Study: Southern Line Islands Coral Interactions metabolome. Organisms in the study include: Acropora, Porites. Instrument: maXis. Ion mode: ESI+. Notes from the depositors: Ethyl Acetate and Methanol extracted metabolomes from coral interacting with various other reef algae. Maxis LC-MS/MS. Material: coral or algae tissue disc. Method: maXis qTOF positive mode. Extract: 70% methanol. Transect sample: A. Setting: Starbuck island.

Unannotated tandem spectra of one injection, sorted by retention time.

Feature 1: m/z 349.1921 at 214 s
155.196 76
157.139 53
158.918 53
177.064 78
188.040 59
195.100 60
197.098 57
205.134 66
220.881 79
223.852 62
241.162 83
260.922 100
281.986 67
288.920 86
291.178 67
294.939 72
296.925 59
310.097 55
314.914 64
326.174 55
332.890 69
340.104 57

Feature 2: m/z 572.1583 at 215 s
117.960 39
139.038 44
166.052 34
168.065 100
176.033 33
181.053 46
194.050 31
196.066 44
198.080 40
199.082 41
223.075 36
288.058 35
316.075 40
317.075 35
355.072 37
393.156 33
401.053 39
425.969 38
455.051 34
515.754 31
544.498 32
570.018 58

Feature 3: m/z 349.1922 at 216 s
97.065 99
116.014 57
128.071 52
146.028 85
153.024 54
173.011 61
186.911 61
196.110 52
198.927 64
207.088 57
215.022 63
222.134 100
229.865 63
238.161 54
246.867 70
250.231 66
253.006 79
260.912 66
260.950 70
289.106 70
292.916 64
317.089 63

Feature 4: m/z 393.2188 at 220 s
115.037 27
149.021 100
150.025 18
188.067 25
197.999 29
209.083 29
224.781 25
245.992 23
249.105 43
258.887 24
259.932 26
269.060 24
283.167 38
306.842 27
339.345 24
346.891 35
356.728 18
374.830 30
379.092 27
388.827 29
391.244 31
391.413 21

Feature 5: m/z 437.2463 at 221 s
120.079 70
132.077 67
149.103 88
184.071 79
193.098 68
199.045 74
271.183 72
275.939 86
289.943 95
302.912 86
318.906 70
321.399 67
322.063 81
323.880 67
330.345 93
350.154 61
357.032 100
373.133 98
391.027 79
402.820 65
428.972 61
435.219 65

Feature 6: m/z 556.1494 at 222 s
129.100 37
161.128 40
168.065 100
178.050 38
195.075 40
196.065 50
272.088 36
301.068 39
313.065 38
316.083 33
318.857 43
325.063 38
335.046 50
343.072 35
344.087 54
353.032 35
357.032 39
377.300 41
388.038 33
444.024 37
464.092 34
533.026 38

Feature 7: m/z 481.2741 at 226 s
125.041 70
127.066 85
129.106 63
136.038 65
155.081 65
169.047 63
195.119 62
213.123 67
215.150 90
217.099 63
226.018 73
243.194 60
272.121 67
298.353 67
324.993 77
326.860 92
341.809 68
352.866 70
362.078 63
387.113 63
393.692 100
442.206 77

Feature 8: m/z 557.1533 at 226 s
92.085 25
133.030 23
134.033 18
168.063 100
169.068 17
196.058 30
223.006 24
223.075 18
274.038 17
301.068 21
328.041 19
342.056 18
354.030 17
358.071 18
363.116 26
375.046 18
413.277 20
437.086 20
500.237 24
538.079 17
542.038 17
548.093 53

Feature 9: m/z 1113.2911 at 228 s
193.081 40
198.077 34
223.075 34
290.247 40
299.055 40
353.019 36
361.095 55
362.214 35
363.118 90
363.166 45
364.116 39
495.095 37
520.088 37
548.076 46
556.146 38
696.105 41
714.111 37
743.133 35
772.132 35
794.267 43
910.202 45
928.200 100

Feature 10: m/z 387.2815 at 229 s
135.134 17
139.077 13
166.082 18
178.121 48
185.122 13
189.089 13
191.098 15
195.951 15
196.855 16
205.129 100
206.130 23
251.921 22
260.928 21
262.103 19
270.112 17
270.894 14
284.952 19
297.065 22
310.945 14
317.203 14
320.383 16
320.878 21

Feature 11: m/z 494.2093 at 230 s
99.091 74
187.096 84
209.011 74
227.148 76
227.962 64
229.075 64
310.093 79
312.105 69
312.158 84
316.987 57
324.873 69
345.140 64
351.126 93
365.654 100
388.834 69
395.183 83
412.165 55
430.846 60
435.224 60
445.322 76
459.179 84
478.371 53

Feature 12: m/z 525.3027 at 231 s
120.084 81
133.032 75
190.051 64
198.080 58
206.112 77
216.068 83
252.114 96
267.111 66
283.050 72
301.922 62
302.133 75
311.820 89
312.379 75
338.172 100
338.850 81
368.060 87
377.985 64
397.858 70
423.249 64
428.824 62
522.556 66
523.345 77
